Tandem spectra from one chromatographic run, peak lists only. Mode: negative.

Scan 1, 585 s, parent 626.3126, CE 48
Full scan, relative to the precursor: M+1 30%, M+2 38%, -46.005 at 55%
strong (>30%): 102.9536 104.9509
medium (5-30%): 103.9589 278.9732 283.2574 331.9784 342.9964
weak (<5%): 102.9782 128.9951 134.9996 196.0340 210.0964 216.9650 281.0114 284.2574 352.9773 354.9575 356.9850 357.9666 387.9851 404.9703 431.9844

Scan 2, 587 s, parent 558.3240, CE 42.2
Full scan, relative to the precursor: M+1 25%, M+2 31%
strong (>30%): 283.2594
medium (5-30%): 224.0649 284.2628
weak (<5%): 152.9918 168.0396 242.0757 283.3462 285.2681

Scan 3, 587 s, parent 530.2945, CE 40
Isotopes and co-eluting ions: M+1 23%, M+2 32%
strong (>30%): 255.2289
medium (5-30%): 224.0646 256.2309
weak (<5%): 132.9880 152.9933 168.0174 168.0388 224.0242 225.0665 242.0720 257.2331

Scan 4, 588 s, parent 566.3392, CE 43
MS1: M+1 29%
strong (>30%): 283.2599
medium (5-30%): 224.0653 284.2630
weak (<5%): 152.9920 168.0393 242.0750 281.2428

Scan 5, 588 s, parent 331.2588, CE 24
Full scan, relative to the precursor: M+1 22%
strong (>30%): 120.9699 152.9949 154.9738 181.1212 186.9931 216.9822 244.9983 253.1466 272.9854 287.2743 294.9915 299.2530 311.9931 314.9811 331.2542
medium (5-30%): 121.0083 160.0825 194.9806 228.9861 254.1582 266.9780 310.9911

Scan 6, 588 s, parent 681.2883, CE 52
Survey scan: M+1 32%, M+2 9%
strong (>30%): 114.9862 148.9972 156.8925 205.1572 238.9821 285.1234 447.1238
medium (5-30%): 160.8409 160.8855 217.0226 246.9942 295.2196 355.1676 386.9843 438.9743 448.1288 467.9929 474.9715 476.0121 523.9836 653.2861 654.2996

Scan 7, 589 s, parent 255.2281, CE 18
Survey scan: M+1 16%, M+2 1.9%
strong (>30%): 255.2258
medium (5-30%): 128.9945 144.9882 146.9964 168.9879 190.9892 197.0024 216.9821
weak (<5%): 140.9912 148.9728 152.9949 168.8564 171.0034 180.9847 186.9878 191.0085 198.9969 207.9857 214.9808 220.8341 221.8389 239.0135

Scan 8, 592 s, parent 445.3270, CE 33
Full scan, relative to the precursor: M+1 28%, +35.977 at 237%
strong (>30%): 130.0851 162.8346 223.1642 296.2547 340.9667 385.3402 401.3354 403.3496 404.3592 427.3138 429.3332 445.3294
medium (5-30%): 160.8338 164.0826 166.0962 195.0738 240.9884 278.9778 279.2287 386.3490 387.3560 430.3274

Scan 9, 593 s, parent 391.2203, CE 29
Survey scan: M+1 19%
strong (>30%): 255.2283
medium (5-30%): 130.0828 152.9920 256.2309
weak (<5%): 130.0582 130.9891 139.0702 169.0000 200.9895 227.9538 242.9997 255.1528 257.2387 266.9903 276.9822 279.9826 318.9898 325.1833 334.9721 340.9645 351.9750 352.9759

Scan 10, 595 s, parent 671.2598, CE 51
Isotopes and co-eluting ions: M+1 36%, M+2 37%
strong (>30%): 325.1804 340.9776 414.9847 428.9654 476.9695
medium (5-30%): 280.9793 339.0960 366.9810 400.9991 409.0377

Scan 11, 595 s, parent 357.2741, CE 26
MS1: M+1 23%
strong (>30%): 272.9920 279.2224 313.2865 357.2741
medium (5-30%): 118.0687 154.9868 168.9831 173.1318 176.9926 184.9805 186.9875 217.1929 218.9718 222.9962 223.1391 240.9830 246.1509 265.9949 279.0714 289.9900 292.9676 338.9615

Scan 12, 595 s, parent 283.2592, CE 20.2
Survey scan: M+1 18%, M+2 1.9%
strong (>30%): 283.2599
medium (5-30%): 178.9876
weak (<5%): 117.9928 127.0624 147.0068 154.9867 180.9830 182.9767 190.9892 200.9913 206.8248 216.9793 218.9706 237.9960 240.2377 244.0087 266.9979

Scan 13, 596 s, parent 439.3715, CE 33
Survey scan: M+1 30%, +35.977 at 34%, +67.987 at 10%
strong (>30%): 141.1253 185.1139 281.2438
medium (5-30%): 113.0945 144.1058 150.9732 152.9902 171.0966 186.1198 187.1302 279.2273 280.2311 282.2477 297.2379 298.2384 305.2427 306.2487 309.2381 439.3741
weak (<5%): 160.8351 379.3558 423.3665

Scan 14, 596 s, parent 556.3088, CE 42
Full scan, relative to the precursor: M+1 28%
strong (>30%): 283.2601
medium (5-30%): 224.0649 284.2631
weak (<5%): 152.9928 168.0396 242.0746 281.2438

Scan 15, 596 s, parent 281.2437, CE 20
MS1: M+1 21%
strong (>30%): 281.2429
medium (5-30%): 128.9906 136.9963 140.9922 143.9498 173.0152 178.9880 184.9895 212.0385 216.9872 222.9709 232.9816 239.9748 240.9459 240.9884 243.0035 252.9883 254.9351 260.9919 262.9896 264.9872 265.0852

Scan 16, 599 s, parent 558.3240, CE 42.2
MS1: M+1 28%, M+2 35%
strong (>30%): 283.2596
medium (5-30%): 224.0650 284.2631
weak (<5%): 152.9933 168.0389 242.0740 283.3223 283.3472

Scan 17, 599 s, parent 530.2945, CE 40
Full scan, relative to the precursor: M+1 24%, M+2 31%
strong (>30%): 255.2286
medium (5-30%): 152.9917 224.0648 256.2324
weak (<5%): 168.0386 225.0695 242.0771

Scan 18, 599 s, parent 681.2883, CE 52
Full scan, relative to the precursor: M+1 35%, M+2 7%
strong (>30%): 112.8999 147.0754 147.1057 182.9852 205.1546 213.0969 315.2475 337.9877 355.1601 358.9413 380.9798 418.0016 432.8967 447.1228 450.0077 452.2282 453.9832 457.9700 567.0280 653.2893
medium (5-30%): 306.9864 362.9963

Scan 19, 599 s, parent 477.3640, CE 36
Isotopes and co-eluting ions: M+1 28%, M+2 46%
strong (>30%): 255.2281
medium (5-30%): 224.0643 256.2311 281.2443 283.2586 441.3874
weak (<5%): 141.1234 152.9917 168.0393 196.0339 242.0767 297.2351 435.3724 442.3914

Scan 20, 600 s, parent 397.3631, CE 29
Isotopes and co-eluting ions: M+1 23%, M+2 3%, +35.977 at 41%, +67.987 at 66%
strong (>30%): 397.3629
weak (<5%): 141.1237 142.1263 165.0904 170.9762 210.9950 237.1033 238.2132 246.9820 248.9917 282.2444 288.9843 318.9441 326.2551 329.9861 330.9700 339.1958 340.1934 358.9738 378.9766 379.3519 395.3490

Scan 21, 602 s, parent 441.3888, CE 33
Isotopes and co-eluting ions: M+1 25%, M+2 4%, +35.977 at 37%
strong (>30%): 141.1250 281.2443 441.3869
medium (5-30%): 142.1275 160.8388 171.1002 185.1120 282.2505 297.2362
weak (<5%): 162.8347 163.8271 169.1135 172.1057 222.0049 253.2472 263.1854 282.2152 311.2551 317.9832 332.9696 371.2924 423.3768

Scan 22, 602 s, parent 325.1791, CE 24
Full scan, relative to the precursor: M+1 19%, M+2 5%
strong (>30%): 183.0090 325.1791
medium (5-30%): 119.0466 184.0129 185.0053
weak (<5%): 128.9913 150.1015 155.9843 166.9667 186.0081 197.0278 198.0208 199.0215 206.9842 212.0392 226.0639 229.1537 240.9839 262.2152 276.9924 278.9835 306.9700

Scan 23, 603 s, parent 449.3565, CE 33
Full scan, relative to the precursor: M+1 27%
strong (>30%): 227.1973 255.2282 405.3699 431.3480 432.3517 449.3570
medium (5-30%): 102.9981 127.0718 269.2084 275.2200 279.2244 281.2410 340.9839 362.9964 387.3538 388.3621 390.9853 406.3686 407.3402 407.3833 433.3613 434.3651

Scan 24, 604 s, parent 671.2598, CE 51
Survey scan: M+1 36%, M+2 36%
strong (>30%): 160.9999 172.0386 232.9805 312.9654 362.9779 367.1591 372.9947 378.9707 382.9805 473.2882 493.9311 520.9740 541.2187 574.3394 635.2664
medium (5-30%): 130.9907 162.9811 300.0566 336.9833 400.9861 412.9768 512.9792

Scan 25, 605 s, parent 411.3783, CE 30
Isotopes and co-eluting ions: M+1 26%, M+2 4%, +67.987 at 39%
strong (>30%): 411.3777
medium (5-30%): 393.3647
weak (<5%): 108.9774 128.0343 137.0833 141.1253 154.9874 184.9604 228.9968 253.2098 260.9971 279.2292 286.9907 297.2316 303.9857 306.9760 353.9179 393.3228 394.3341 394.3758 394.9820 409.3586

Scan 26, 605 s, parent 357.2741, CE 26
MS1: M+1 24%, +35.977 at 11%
strong (>30%): 112.9790 162.9988 167.0138 209.1708 212.9583 214.9897 222.0360 265.2512 273.9930 278.9839 290.9838 290.9999 310.9925 313.2814 314.2814 320.9626 357.2744
medium (5-30%): 209.1522 232.9805 259.2393 291.9834 314.9953

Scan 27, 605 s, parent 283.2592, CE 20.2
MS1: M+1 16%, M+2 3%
strong (>30%): 283.2596
medium (5-30%): 159.0038 178.9870 218.9857 266.9773
weak (<5%): 104.9973 128.9939 131.0117 132.9839 140.9914 154.8494 214.9897 216.9837 227.0029 237.0106 240.9843 247.1462 264.9848 266.0060 267.0031 267.0349 270.0480

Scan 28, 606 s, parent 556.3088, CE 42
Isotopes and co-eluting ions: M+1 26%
strong (>30%): 283.2599
medium (5-30%): 224.0647 281.2442 284.2632
weak (<5%): 152.9924 168.0399 242.0751 282.2483

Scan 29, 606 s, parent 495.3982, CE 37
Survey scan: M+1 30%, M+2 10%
strong (>30%): 169.1559 179.1408 197.1487 215.1615 279.2291 297.2342 477.3889 495.3958
medium (5-30%): 123.0776 160.8360 162.8348 169.1192 171.0928 197.1887 271.2213 298.2381 307.2566 407.3499 416.9894 433.3921 434.3992 478.3943

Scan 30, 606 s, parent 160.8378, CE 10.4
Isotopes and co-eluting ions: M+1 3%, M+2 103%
strong (>30%): 160.8385
medium (5-30%): 114.9958 118.0042 118.0244 140.9935 142.9890 149.0563
weak (<5%): 134.0662

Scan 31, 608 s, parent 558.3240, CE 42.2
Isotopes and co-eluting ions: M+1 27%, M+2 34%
strong (>30%): 283.2601
medium (5-30%): 224.0655 284.2644
weak (<5%): 152.9920 168.0405 242.0728 281.2436 283.3450 285.2646

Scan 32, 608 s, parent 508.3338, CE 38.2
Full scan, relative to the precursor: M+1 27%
strong (>30%): 283.2596
medium (5-30%): 168.0390 224.0651 284.2635
weak (<5%): 122.9805 152.9940 154.9826 210.9855 223.1637 242.0735 267.0008 279.2289 284.2226 285.2563 342.9479 346.9767 354.9745 380.9691 397.2661 451.3716

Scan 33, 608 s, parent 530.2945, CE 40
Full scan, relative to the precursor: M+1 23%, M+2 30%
strong (>30%): 255.2286
medium (5-30%): 224.0658 256.2320
weak (<5%): 152.9922 168.0395 215.1562 225.0679 257.2352 279.2285

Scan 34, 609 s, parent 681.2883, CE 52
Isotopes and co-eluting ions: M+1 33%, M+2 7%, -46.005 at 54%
strong (>30%): 115.9855 130.8838 143.0676 182.9777 201.0968 232.9809 235.9814 262.9877 265.9977 267.1089 333.2307 358.9938 375.0021 399.3561 407.3161 410.2498 438.9684 447.1299 449.9876 452.9673 458.9750 490.9640

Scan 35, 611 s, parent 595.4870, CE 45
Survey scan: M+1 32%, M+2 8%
strong (>30%): 171.0987 279.2274 297.2383 311.2898 315.2489 577.4726 595.4874
medium (5-30%): 102.9530 127.1101 152.9925 168.0371 171.1340 280.2284 281.2427 295.2210 298.2404 312.2892 313.2353 316.2537 559.4658 560.4729 578.4807

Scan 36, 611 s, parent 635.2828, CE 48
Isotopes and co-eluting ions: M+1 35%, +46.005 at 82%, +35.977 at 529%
strong (>30%): 367.1634 635.2822
medium (5-30%): 112.9825 148.9949 205.1549 267.1103 328.9778 337.1500 361.3076 364.9710 368.1639
weak (<5%): 206.1590 263.0800 268.1135 281.2079 281.2426 302.9701 347.0757 384.9665 431.1040 524.4340 620.1119

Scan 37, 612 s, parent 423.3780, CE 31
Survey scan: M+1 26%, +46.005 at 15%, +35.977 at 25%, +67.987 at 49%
strong (>30%): 281.2435 407.3456 423.3792
medium (5-30%): 195.1353 205.1546 282.2468 297.2385 363.3574
weak (<5%): 121.0073 127.1090 130.0546 199.0122 218.9755 325.9846 331.9846 335.9618 343.2632 344.9933 364.3532 379.3512 408.3082 408.3491

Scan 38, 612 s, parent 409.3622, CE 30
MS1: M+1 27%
strong (>30%): 141.1248 393.3641 409.3614
medium (5-30%): 113.0531 127.1091 152.9925 160.9697 171.0960 177.8645 178.9830 240.9841 251.2300 253.2509 267.2296 292.9793 297.2379 298.2366 302.9802 365.3763 393.3280 394.3357 394.3701

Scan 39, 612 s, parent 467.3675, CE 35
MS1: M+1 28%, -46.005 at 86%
strong (>30%): 116.0685 141.1241 160.8393 171.0996 187.1306 215.1599 251.1974 269.2058 279.2242 295.2219 297.2320 299.2578 325.2683 405.3701 407.3845 411.3732 412.3795 423.3770 449.3527 450.3682 451.3712 467.3647

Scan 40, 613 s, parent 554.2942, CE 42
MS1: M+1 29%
strong (>30%): 279.2274 281.2433 283.2591
medium (5-30%): 152.9932 168.0390 224.0649 269.2436 280.2323 282.2465
weak (<5%): 225.0672 242.0741 280.2009 521.4107

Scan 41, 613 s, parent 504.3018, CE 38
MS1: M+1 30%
strong (>30%): 281.2434 283.2590
medium (5-30%): 168.0390 224.0639 279.2278 280.2313 282.2463
weak (<5%): 152.9942 171.0034 196.0325 227.1965 242.0752 255.2256 388.9948 486.3991

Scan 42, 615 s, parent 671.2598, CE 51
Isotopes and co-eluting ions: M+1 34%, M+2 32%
strong (>30%): 367.1628 635.2819
medium (5-30%): 125.0941 155.9941 182.9830 205.1493 237.9926 282.9933 285.1257 290.9566 297.9946 303.2235 342.9800 386.2927 406.0013 473.2817 536.2294 614.4418 616.4427 633.4218 635.2460 636.2837

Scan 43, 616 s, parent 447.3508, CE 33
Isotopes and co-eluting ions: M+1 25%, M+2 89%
strong (>30%): 151.1092 266.9959 295.2296 351.2815 385.3401 389.3714 403.3516 404.3501 405.3674 406.3739 411.3790 412.3772 429.3302 431.3421
medium (5-30%): 164.8307 223.1618 224.9564 238.9925 263.1135 281.2457 326.9792 433.3667

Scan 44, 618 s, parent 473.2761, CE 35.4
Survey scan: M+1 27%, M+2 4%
strong (>30%): 473.2766
medium (5-30%): 205.1552 457.2452
weak (<5%): 119.0478 160.8330 198.9985 206.1594 207.1541 267.1094 373.0009 431.3691 434.9527 458.2519 459.2520

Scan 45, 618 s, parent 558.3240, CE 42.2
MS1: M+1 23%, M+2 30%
strong (>30%): 283.2594
medium (5-30%): 224.0636 281.2447 284.2622
weak (<5%): 152.9751 152.9925 168.0414 224.0156 225.0662 242.0708 282.2467 284.9879 285.2668 502.3867

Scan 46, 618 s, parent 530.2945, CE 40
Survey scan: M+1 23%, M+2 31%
strong (>30%): 255.2289
medium (5-30%): 224.0646 256.2320
weak (<5%): 107.0021 152.9913 168.0385 225.0686 242.0756 257.2339 305.2408 402.9689

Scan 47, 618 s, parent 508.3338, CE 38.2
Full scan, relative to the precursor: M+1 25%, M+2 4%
strong (>30%): 283.2595
medium (5-30%): 152.9910 168.0379 224.0658 284.2627
weak (<5%): 175.1449 193.0174 194.0562 225.2218 243.0741 255.2308 255.9874 271.2175 280.9662 281.2483 283.2136 314.9733 335.2993 350.9920 445.3003 475.3542 492.4070

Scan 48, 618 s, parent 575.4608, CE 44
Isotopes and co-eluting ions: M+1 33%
strong (>30%): 171.0982 279.2241 303.2273 539.4380 557.4445 559.4605 575.4565
medium (5-30%): 152.9915 157.0812 195.1371 224.0657 281.2455 297.2326 403.3539 405.3688 417.3678 419.3776 449.3973 513.4565 542.4578 558.4557 560.4495

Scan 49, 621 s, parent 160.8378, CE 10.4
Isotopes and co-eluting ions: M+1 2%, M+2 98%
strong (>30%): 116.9919 160.8376
medium (5-30%): 116.9286

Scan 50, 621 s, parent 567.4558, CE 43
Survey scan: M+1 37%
strong (>30%): 283.2595
medium (5-30%): 152.9948 201.1094 224.0657 225.2190 251.1973 253.2132 271.2225 272.2270 284.2637 297.2388 315.2494
weak (<5%): 171.0992 279.2262 281.2442 282.2447 313.2322 314.2349 316.2533 523.4669 533.4493 567.4548

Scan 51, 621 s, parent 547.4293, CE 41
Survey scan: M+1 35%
strong (>30%): 162.8353 269.2080 271.2218 277.2119 295.2215 297.2375 375.3572 405.3623 419.3443 433.3618 487.4474 513.4217 529.4209 531.4344 532.4349
medium (5-30%): 168.0410 253.2127 279.2252 431.3437 505.4584 514.4279 533.4496

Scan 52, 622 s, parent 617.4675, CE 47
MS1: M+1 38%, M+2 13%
strong (>30%): 281.2447 313.2332 617.4667
medium (5-30%): 124.0036 141.1247 143.1025 152.9936 165.0846 172.1013 193.0815 222.0822 295.2077 297.2386 304.9762 305.2030 317.2026 319.2167 335.2157 336.2180 341.2432 364.9694 489.4009

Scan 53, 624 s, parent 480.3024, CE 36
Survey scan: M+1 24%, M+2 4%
strong (>30%): 255.2282
medium (5-30%): 224.0642 256.2326
weak (<5%): 131.0162 152.9912 154.0173 182.9854 225.0651 255.1806 257.2356 268.9771 272.9887 283.2603 296.9716 352.9368 375.9469 378.9599 416.9487 421.3400 423.3345 425.2946 463.4000

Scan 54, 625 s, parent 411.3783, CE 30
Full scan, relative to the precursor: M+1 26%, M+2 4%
strong (>30%): 411.3773
medium (5-30%): 123.9826 141.1256 205.9830 255.2312 279.2341 302.9809 306.9709 352.9760 393.3388
weak (<5%): 142.1272 148.0275 198.9824 221.0166 267.2512 267.9803 268.2329 278.9715 286.9896 314.9845 342.9653 368.3564

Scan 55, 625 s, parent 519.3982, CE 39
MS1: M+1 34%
strong (>30%): 225.2178 249.1819 251.2325 267.1917 271.2232 297.2379
medium (5-30%): 113.0930 123.0795 127.0725 160.8397 197.1854 243.1899 251.1947 252.2385 253.2117 268.1950 298.2432 403.3183 459.4153 475.4060 477.4266 504.4021

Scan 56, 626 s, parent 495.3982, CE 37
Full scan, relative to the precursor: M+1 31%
strong (>30%): 169.1570 197.1474 197.1861 213.1436 215.1613 225.2193 226.1987 226.2193 241.1748 271.2234 279.2277 290.9860 297.2392 390.9702 477.3875 495.3981
medium (5-30%): 125.0907 217.0073 243.1940 282.9765 326.9285 478.3857

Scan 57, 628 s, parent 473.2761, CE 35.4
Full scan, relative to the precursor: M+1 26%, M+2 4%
strong (>30%): 473.2755
medium (5-30%): 205.1555
weak (<5%): 110.0996 181.1198 195.0090 202.8697 206.1568 242.9770 263.9938 267.0804 267.1112 279.2283 281.2464 316.9759 328.9756 457.2437 458.2422

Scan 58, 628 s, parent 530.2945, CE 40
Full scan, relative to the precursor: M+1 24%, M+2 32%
strong (>30%): 255.2278
medium (5-30%): 152.9934 224.0660 256.2310
weak (<5%): 168.0383 242.0764 277.2515 305.2428 469.4154

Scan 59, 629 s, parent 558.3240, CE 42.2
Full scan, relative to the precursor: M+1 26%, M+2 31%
strong (>30%): 283.2599
medium (5-30%): 224.0643 281.2440 284.2624
weak (<5%): 152.9925 168.0377 199.1899 210.9769 225.0667 225.2175 242.0763 243.0635 254.2166 267.1898 271.2171 282.2465 284.2309 284.9711 285.2643 521.3956 523.4275 540.4417

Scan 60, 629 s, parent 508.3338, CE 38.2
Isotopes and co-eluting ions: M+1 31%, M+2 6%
strong (>30%): 283.2596
medium (5-30%): 152.9915 224.0624 284.2621 285.2659
weak (<5%): 115.0361 164.0769 166.0584 168.0376 169.1600 181.1540 265.2465 272.9863 274.9858 281.2427 283.2141 284.9917 285.2416 302.9851 364.9760 389.1632 400.9680

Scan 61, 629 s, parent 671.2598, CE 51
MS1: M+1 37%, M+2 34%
strong (>30%): 112.9828 167.0199 212.9933 236.0952 272.9970 276.9983 297.1850 299.1987 300.9724 314.2400 322.9865 326.9787 360.9906 369.1399 373.9716 379.0786 385.0046 425.9848 442.9820 464.9691 543.4655 615.4438

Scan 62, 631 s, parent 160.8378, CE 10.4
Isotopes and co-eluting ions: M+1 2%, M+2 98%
strong (>30%): 160.8376
medium (5-30%): 101.0010

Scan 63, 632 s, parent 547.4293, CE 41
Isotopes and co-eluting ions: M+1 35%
strong (>30%): 225.2177 253.2122 271.2223 295.2222
medium (5-30%): 162.8359 251.2320 267.1899 269.2059 272.2244 277.2113 279.2265 296.2234 297.2349 377.3372 433.3626 487.4455 505.4563 507.4684 513.4218 531.4355 532.4382 533.4504

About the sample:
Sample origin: Homo sapiens
Mass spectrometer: Agilent 6550 QTOF
Study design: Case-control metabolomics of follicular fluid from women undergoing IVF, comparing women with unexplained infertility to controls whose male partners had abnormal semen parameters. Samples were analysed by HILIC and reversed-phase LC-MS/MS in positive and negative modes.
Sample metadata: material: follicular fluid; method: RPLC negative mode; clinical group: unexplained infertility; sample source: Follicular fluid; fertility status: UI
Dataset: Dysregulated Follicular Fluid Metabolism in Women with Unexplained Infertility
